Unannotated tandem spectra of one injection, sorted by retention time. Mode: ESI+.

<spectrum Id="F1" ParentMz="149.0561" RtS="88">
<Mz>149.059 140.947 139.054 135.047 132.094 132.005 122.022 121.974 120.023 106.034 105.035 105.012</Mz>
<I>100 1 1 1 1 2 1 1 1 2 15 1</I>
</spectrum>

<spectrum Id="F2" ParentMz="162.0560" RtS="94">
<Mz>162.055 160.057 147.056 140.046 138.987 138.040 122.022 105.032 89.037</Mz>
<I>100 14 34 28 18 45 17 92 15</I>
</spectrum>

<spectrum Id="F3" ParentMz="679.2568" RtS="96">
<Mz>638.549 631.062 620.227 588.940 584.265 578.998 565.023 548.958 534.628 530.861 477.354 476.988 475.092 430.670 410.060 407.036 399.074 367.147 366.141 365.135 358.059 354.040 339.112 338.108 337.102 334.923 287.045 285.069 267.072 257.073 233.104 203.837 153.964 149.050</Mz>
<I>2 4 2 2 2 2 2 2 2 2 3 3 2 3 2 3 3 11 29 100 2 3 3 14 71 2 2 2 2 2 3 2 3 2</I>
</spectrum>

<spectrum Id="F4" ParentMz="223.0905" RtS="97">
<Mz>218.949 215.060 205.084 197.012 195.055 192.038 187.945 184.978 182.948 173.958 165.974 163.075 159.966 148.003 108.993 106.043 105.071 105.030 95.974 95.082</Mz>
<I>63 41 67 72 89 61 65 96 35 35 46 46 52 48 100 46 67 48 61 37</I>
</spectrum>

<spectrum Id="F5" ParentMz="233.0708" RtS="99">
<Mz>218.073 215.026 209.065 207.060 198.786 197.983 197.008 194.032 191.071 190.020 188.974 180.006 164.982 163.963 163.025 160.989 139.040 124.989 121.102 105.033 105.013</Mz>
<I>35 20 49 24 31 14 15 15 26 23 18 17 18 21 15 17 19 26 17 100 19</I>
</spectrum>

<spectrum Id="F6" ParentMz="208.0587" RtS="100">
<Mz>208.061 205.036 197.010 195.049 190.051 189.968 189.109 182.995 180.105 163.148 163.057 162.056 162.023 161.988 148.039 145.049 144.044 134.057 124.093 111.079 105.042</Mz>
<I>8 5 11 4 16 3 3 3 3 3 9 100 4 5 13 4 6 5 8 4 8</I>
</spectrum>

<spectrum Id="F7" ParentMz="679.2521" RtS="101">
<Mz>554.255 535.057 517.512 456.995 367.171 367.135 366.911 366.141 365.134 365.087 365.039 361.245 338.110 338.062 337.106 297.872 284.985 241.004 230.042 135.013 133.099</Mz>
<I>3 2 4 3 3 5 2 18 100 4 3 2 7 4 52 2 3 2 2 3 2</I>
</spectrum>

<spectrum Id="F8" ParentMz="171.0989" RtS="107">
<Mz>171.097 154.043 150.982 150.017 143.998 139.039 127.000 126.062 110.068 101.070</Mz>
<I>100 6 5 5 12 5 4 4 4 6</I>
</spectrum>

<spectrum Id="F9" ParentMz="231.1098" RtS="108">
<Mz>231.111 228.990 221.051 216.801 214.078 214.007 206.997 197.009 194.054 191.117 188.069 180.039 175.100 170.049 163.004 159.100 158.095 155.068 146.057 144.073 143.070 130.053 112.043 107.064 105.040</Mz>
<I>32 28 15 20 52 12 15 18 12 25 34 23 22 20 18 15 100 15 13 23 18 28 13 14 25</I>
</spectrum>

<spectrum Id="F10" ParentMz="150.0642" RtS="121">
<Mz>150.064 140.058 138.012 133.064 128.021 126.994 123.081 123.066 106.035 105.033 104.011 95.045 89.062</Mz>
<I>100 6 9 6 7 8 6 7 17 89 8 11 21</I>
</spectrum>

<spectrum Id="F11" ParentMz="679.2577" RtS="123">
<Mz>647.066 577.201 469.883 439.211 367.139 366.139 365.204 365.136 338.099 337.104 337.051 336.852 285.029 185.079</Mz>
<I>2 3 2 2 3 25 2 100 3 45 4 3 3 3</I>
</spectrum>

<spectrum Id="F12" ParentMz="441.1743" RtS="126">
<Mz>441.173 439.114 436.019 420.682 412.165 403.109 395.142 347.009 335.047 330.015 316.089 286.982 285.065 284.151 283.055 272.964 245.071 236.999 233.080 232.009 229.079 227.028 223.125 219.055 218.083 215.062 214.140 211.006 204.072 203.043 193.051 192.962 179.003 166.066 138.068 113.035</Mz>
<I>100 4 5 4 4 5 5 6 4 5 4 5 6 4 4 4 5 8 22 5 6 4 4 4 4 5 4 4 4 9 4 4 5 7 5 4</I>
</spectrum>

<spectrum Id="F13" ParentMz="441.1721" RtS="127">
<Mz>441.174 439.201 438.667 438.206 432.692 426.959 417.198 401.042 399.061 395.218 376.204 368.908 365.132 340.084 315.107 308.237 305.061 300.046 294.948 283.156 283.099 269.027 263.988 261.794 255.020 253.259 241.112 236.082 233.077 222.092 203.054 185.043 178.999 175.041 157.105 126.029</Mz>
<I>100 11 5 5 5 8 4 6 5 7 5 4 5 5 4 7 5 5 6 6 7 4 4 6 5 4 6 4 18 4 9 6 4 5 5 7</I>
</spectrum>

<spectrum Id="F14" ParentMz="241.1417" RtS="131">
<Mz>241.139 237.006 223.101 222.116 217.074 215.028 214.990 202.076 198.971 178.940 177.051 176.127 171.002 166.091 156.036 153.110 139.040 137.093 135.085 126.057 123.082</Mz>
<I>100 7 12 9 9 8 8 7 13 7 11 7 7 11 5 7 6 6 5 6 13</I>
</spectrum>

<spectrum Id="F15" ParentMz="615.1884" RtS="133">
<Mz>338.109 337.103 301.075 287.222</Mz>
<I>29 100 11 2</I>
</spectrum>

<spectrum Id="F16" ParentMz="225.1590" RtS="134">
<Mz>225.158 219.053 208.151 207.148 207.115 199.028 197.045 186.036 179.151 179.106 165.088 165.019 161.089 157.052 155.072 152.042 150.988 149.063 141.959 141.092 140.961 136.930 122.999 117.977 113.043 105.032 77.045</Mz>
<I>100 6 5 34 6 8 6 5 6 6 6 7 7 7 5 6 8 6 7 10 5 4 6 9 7 6 5</I>
</spectrum>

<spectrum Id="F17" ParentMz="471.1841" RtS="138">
<Mz>471.189 469.124 459.243 454.212 446.650 445.116 443.172 440.166 430.063 429.000 408.178 395.143 370.192 369.121 341.105 337.096 307.131 300.051 285.024 253.122 252.961 251.927 242.996 235.093 234.082 233.075 229.124 206.042 201.007 200.094 181.049 180.076 157.086 134.058 126.027 91.041</Mz>
<I>100 7 6 6 7 6 5 6 6 8 8 10 5 5 7 14 5 8 6 11 5 6 5 6 17 6 8 5 7 6 5 6 9 8 5 7</I>
</spectrum>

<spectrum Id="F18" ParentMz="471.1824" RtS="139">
<Mz>471.178 469.244 468.208 459.152 453.252 450.210 433.073 390.076 374.059 371.208 364.982 342.050 338.099 337.098 315.035 307.116 291.104 281.810 281.044 268.049 267.055 259.093 239.126 234.089 224.035 220.070 216.973 209.080 200.998 191.063 189.055 178.057 142.078 116.071 114.905 114.124</Mz>
<I>100 9 7 7 10 7 7 7 7 8 13 7 6 19 10 7 11 7 7 7 7 9 6 26 7 7 7 7 7 6 7 8 7 11 7 10</I>
</spectrum>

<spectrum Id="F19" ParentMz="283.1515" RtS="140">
<Mz>283.152 281.130 278.042 267.097 265.143 264.078 255.158 253.083 252.079 251.978 251.030 249.113 248.047 247.129 215.018 213.002 205.045 193.124 191.004 185.043 178.942 176.984 169.019 166.094 165.126 159.028 155.043 149.065 149.047 140.046 135.080 131.069 125.093 125.080 100.087 90.948</Mz>
<I>100 3 3 4 14 4 3 6 3 3 4 3 3 4 4 4 4 3 3 3 3 3 4 5 3 3 4 3 4 3 7 3 4 4 3 3</I>
</spectrum>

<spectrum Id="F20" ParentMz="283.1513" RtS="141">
<Mz>283.152 281.133 267.046 265.144 265.066 265.010 262.106 260.098 259.096 247.248 247.126 245.074 242.005 241.038 235.044 211.094 205.122 191.032 181.117 180.108 177.014 169.120 165.040 163.073 161.053 154.937 152.071 137.059 134.997 124.991 117.001 109.097</Mz>
<I>100 8 3 22 4 6 4 4 3 6 3 4 5 3 4 3 4 4 3 6 4 4 6 5 4 3 4 4 5 5 3 5</I>
</spectrum>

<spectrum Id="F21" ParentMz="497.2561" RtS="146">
<Mz>497.258 489.875 480.256 479.302 479.244 456.279 453.196 445.190 401.114 394.073 390.020 373.189 373.100 365.139 350.002 348.204 347.111 343.133 342.152 337.102 309.125 295.092 277.092 271.098 268.160 267.157 265.081 246.121 242.959 239.100 198.069 181.050 179.074 147.046 137.061 134.030</Mz>
<I>100 5 7 14 31 6 13 6 5 7 7 6 7 9 7 5 5 11 6 15 5 6 12 8 6 5 11 6 5 7 6 6 8 7 31 5</I>
</spectrum>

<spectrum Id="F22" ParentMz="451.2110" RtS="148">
<Mz>451.214 449.236 421.164 417.153 403.133 395.236 375.137 372.173 365.099 350.164 347.143 330.753 311.060 306.077 299.113 284.159 282.141 271.096 271.074 269.098 255.874 241.064 230.075 229.119 228.094 218.045 215.053 209.114 209.080 191.072 176.998 175.116 175.086 164.106 110.069 104.106</Mz>
<I>100 12 8 8 10 10 8 8 11 8 20 8 8 8 8 7 8 12 14 9 10 11 9 9 9 14 8 12 18 11 8 9 7 9 8 7</I>
</spectrum>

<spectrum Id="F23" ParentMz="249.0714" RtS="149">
<Mz>249.073 247.145 245.030 243.065 235.949 232.148 231.145 231.117 231.057 228.134 226.952 215.020 208.971 205.101 205.036 203.064 189.076 179.003 175.100 170.096 150.048 126.126 121.099 111.079 110.096 105.033 96.995 83.084</Mz>
<I>100 7 7 7 8 5 5 6 5 8 9 12 6 9 8 5 5 8 6 5 7 6 8 4 8 6 7 9</I>
</spectrum>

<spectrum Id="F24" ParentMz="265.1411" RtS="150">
<Mz>265.143 257.005 256.122 256.072 253.991 249.157 249.097 249.021 247.127 245.039 239.161 223.069 221.167 215.027 209.117 208.104 207.099 205.076 204.059 197.005 195.097 195.044 191.020 189.090 176.071 176.046 172.133 171.046 160.059 149.044 139.084 123.075 105.033 101.060 95.046 84.083</Mz>
<I>100 4 5 4 4 6 4 6 9 4 7 5 5 12 8 21 50 5 5 13 5 8 4 4 4 6 5 4 6 5 5 4 20 4 4 4</I>
</spectrum>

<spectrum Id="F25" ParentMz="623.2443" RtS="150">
<Mz>543.219 539.999 525.535 469.052 444.109 400.657 391.178 366.144 365.129 341.052 339.149 338.110 337.102 337.052 335.172 331.951 325.096 316.056 310.125 309.131 309.057 308.974 307.155 307.115 285.098 283.160 278.102 277.066 267.943 247.086 235.085 197.008 195.032 191.956 179.071 86.086</Mz>
<I>5 7 6 6 7 7 4 5 11 5 7 15 100 5 4 7 6 5 12 88 7 6 5 5 8 10 5 6 5 5 5 5 4 4 4 5</I>
</spectrum>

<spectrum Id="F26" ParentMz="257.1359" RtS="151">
<Mz>257.138 250.938 250.120 249.165 240.197 239.161 236.083 233.070 223.097 223.051 214.151 202.992 199.035 196.094 195.016 193.122 189.047 187.091 181.119 179.013 177.069 167.070 165.090 164.076 155.045 141.048 123.078 117.056 117.040 116.072 112.044 111.044 107.088 105.072 105.039 93.073</Mz>
<I>100 4 4 5 6 7 4 5 4 5 4 5 5 6 8 5 4 7 9 6 5 5 5 4 6 5 7 6 5 4 6 5 6 7 7 6</I>
</spectrum>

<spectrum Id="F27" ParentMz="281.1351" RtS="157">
<Mz>281.135 266.146 265.140 264.158 263.159 256.902 251.129 247.179 246.167 245.168 245.124 225.114 223.104 219.102 211.065 207.107 205.019 201.038 199.089 195.133 179.075 167.103 165.089 164.109 164.026 161.126 161.090 160.998 158.125 153.103 149.054 140.069 139.038 123.041 100.942 84.077</Mz>
<I>100 5 7 6 5 6 16 5 8 9 6 5 6 6 6 5 7 5 9 6 5 7 10 5 5 5 5 7 6 5 6 5 6 7 5 5</I>
</spectrum>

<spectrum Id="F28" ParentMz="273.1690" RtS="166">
<Mz>273.169 271.307 270.066 268.124 261.996 258.086 253.034 250.115 239.133 237.021 236.120 235.873 230.141 225.102 218.050 215.016 214.052 210.153 208.087 193.028 190.964 188.066 185.043 181.047 178.991 174.111 165.001 164.981 157.017 154.934 150.067 149.097 108.021 102.067 86.098 79.056</Mz>
<I>100 4 5 5 4 9 4 5 4 4 4 5 5 6 4 4 8 5 5 4 5 4 4 10 4 3 4 3 5 5 3 7 5 6 4 7</I>
</spectrum>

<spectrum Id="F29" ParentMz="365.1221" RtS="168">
<Mz>354.872 349.211 345.116 344.006 335.086 334.134 318.112 314.125 311.216 295.080 293.231 292.160 290.082 281.024 277.070 267.160 253.093 243.096 234.104 219.116 218.124 217.123 198.083 197.046 197.002 173.107 163.000 162.094 146.086 139.116 135.041 128.072 121.062 110.971 105.037 100.045</Mz>
<I>49 86 67 49 78 47 73 67 74 69 100 78 65 55 88 69 47 51 53 49 51 76 57 47 55 63 51 51 61 82 47 53 51 59 80 45</I>
</spectrum>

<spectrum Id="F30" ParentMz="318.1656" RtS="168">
<Mz>318.164 316.195 316.134 315.114 310.115 301.137 297.102 283.203 281.080 273.108 259.033 257.244 256.131 253.086 248.054 235.118 225.115 210.056 204.076 199.089 193.095 190.015 181.102 180.055 165.052 161.010 155.068 151.111 150.062 149.059 147.113 144.077 137.063 125.098 102.067 87.042</Mz>
<I>59 17 6 8 7 12 6 7 6 9 6 10 8 12 7 9 8 6 6 7 11 7 6 7 6 6 7 7 100 56 6 6 12 7 8 7</I>
</spectrum>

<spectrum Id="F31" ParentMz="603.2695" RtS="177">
<Mz>433.174 417.168 416.166 415.164 281.091 264.086 263.080 245.070 227.060 209.047</Mz>
<I>6 7 26 100 3 4 41 38 13 3</I>
</spectrum>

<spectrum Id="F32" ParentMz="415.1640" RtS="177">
<Mz>415.165 413.186 396.147 394.105 357.138 326.231 322.131 315.055 313.120 313.088 293.091 281.091 277.094 264.075 263.080 249.063 247.071 246.073 245.070 245.032 230.082 227.058 209.048 207.056 206.141 205.079 190.097 171.037 169.084 165.052 165.022 161.024 153.021 137.021 130.121 117.069</Mz>
<I>100 6 3 4 8 4 4 3 3 3 3 5 3 4 74 3 6 10 88 7 3 24 7 7 4 6 5 8 3 3 6 5 5 3 3 3</I>
</spectrum>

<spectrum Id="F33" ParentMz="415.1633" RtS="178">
<Mz>415.164 413.322 411.178 384.204 381.176 374.150 369.237 362.175 359.785 357.181 296.152 271.086 270.096 267.080 263.124 263.082 263.040 261.037 254.061 245.070 245.041 239.089 227.058 210.071 207.064 205.089 194.071 192.044 173.060 171.034 170.044 165.056 163.075 149.059 138.086 115.056</Mz>
<I>100 8 9 8 8 8 8 7 9 8 8 8 13 7 16 53 12 7 7 44 8 10 25 11 16 10 8 14 15 8 7 16 9 8 7 7</I>
</spectrum>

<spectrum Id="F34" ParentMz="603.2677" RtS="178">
<Mz>601.294 580.579 539.521 498.083 487.724 466.163 444.175 417.130 416.171 415.163 365.138 365.108 340.216 337.097 331.105 323.152 321.163 307.149 293.148 291.156 291.129 265.132 265.069 263.077 261.110 245.064 227.057 207.079 204.078 195.055 181.048 174.983 153.092 137.065 118.090 86.095</Mz>
<I>21 13 9 9 10 12 9 9 22 100 17 14 13 12 10 9 10 9 10 13 9 20 10 40 12 16 13 9 10 9 26 10 11 11 9 8</I>
</spectrum>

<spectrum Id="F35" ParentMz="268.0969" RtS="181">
<Mz>268.099 263.067 260.101 258.243 255.050 251.051 249.151 249.113 241.033 232.154 231.135 231.098 220.983 209.116 208.165 205.124 204.077 191.108 186.039 180.994 179.107 177.132 170.068 168.042 167.069 150.060 146.074 130.998 125.097 121.102 117.073 109.064 107.047 105.033 85.031 83.036</Mz>
<I>100 16 16 21 15 16 58 75 13 20 16 18 17 29 14 13 20 24 17 13 14 17 21 14 13 13 14 13 19 15 13 13 32 25 13 13</I>
</spectrum>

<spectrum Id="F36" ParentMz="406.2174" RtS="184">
<Mz>406.223 403.710 395.218 393.168 386.288 376.134 375.795 375.329 366.250 353.017 350.195 346.146 337.102 315.103 314.972 277.160 268.189 264.935 254.137 246.984 235.090 233.032 232.133 231.119 216.138 193.119 186.155 180.063 177.114 151.059 150.063 144.075 121.063 95.052 89.061</Mz>
<I>100 16 8 9 10 9 11 9 8 9 9 9 11 8 10 10 12 10 8 11 8 9 16 14 7 7 8 9 9 9 8 16 9 7 10</I>
</spectrum>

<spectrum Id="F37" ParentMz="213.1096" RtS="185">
<Mz>213.110 201.031 200.069 197.108 196.131 195.103 193.024 189.045 182.910 178.959 176.114 163.101 161.999 156.041 150.056 149.099 149.058 146.068 141.000 134.099 107.089 106.037 105.074 105.032 99.043 98.987 89.055 84.962 79.055</Mz>
<I>100 5 8 6 5 7 4 7 5 10 5 6 5 9 20 10 15 8 9 6 11 7 6 11 12 4 5 6 4</I>
</spectrum>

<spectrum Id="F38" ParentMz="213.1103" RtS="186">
<Mz>213.108 211.090 206.082 205.969 204.144 202.090 199.147 195.138 195.102 192.073 189.078 182.152 179.002 174.027 171.113 162.002 161.015 151.066 150.063 149.966 149.061 143.074 140.111 140.042 129.107 121.062 120.079 116.028 111.045 106.037 105.032 88.077 77.035</Mz>
<I>63 3 3 4 4 4 2 4 3 7 4 4 5 4 5 4 2 9 100 3 36 5 3 4 5 2 3 4 5 16 21 4 4</I>
</spectrum>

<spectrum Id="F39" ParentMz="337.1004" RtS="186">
<Mz>337.105 335.182 335.145 286.067 285.066 267.052 249.036 234.066 232.066 231.075 230.070 225.069 215.022 207.052 197.013 182.081 179.003 163.030 160.995 149.059 106.041 105.033</Mz>
<I>100 2 2 3 5 5 1 1 4 9 61 2 8 2 8 1 6 2 1 2 2 10</I>
</spectrum>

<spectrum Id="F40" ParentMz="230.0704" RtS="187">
<Mz>230.070 225.064 217.024 216.028 215.023 212.100 207.053 198.015 197.012 181.038 179.002 163.028 160.991 150.063 149.060 145.017 106.038 105.033 100.992 95.048 77.038</Mz>
<I>100 5 1 3 28 2 6 2 23 9 10 5 4 9 15 3 6 52 1 2 2</I>
</spectrum>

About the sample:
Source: Homo sapiens
Mass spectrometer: maXis
This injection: material: feces
Data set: Danone fermentation study
Tags: fecal, fermentation, fermented foods
Repository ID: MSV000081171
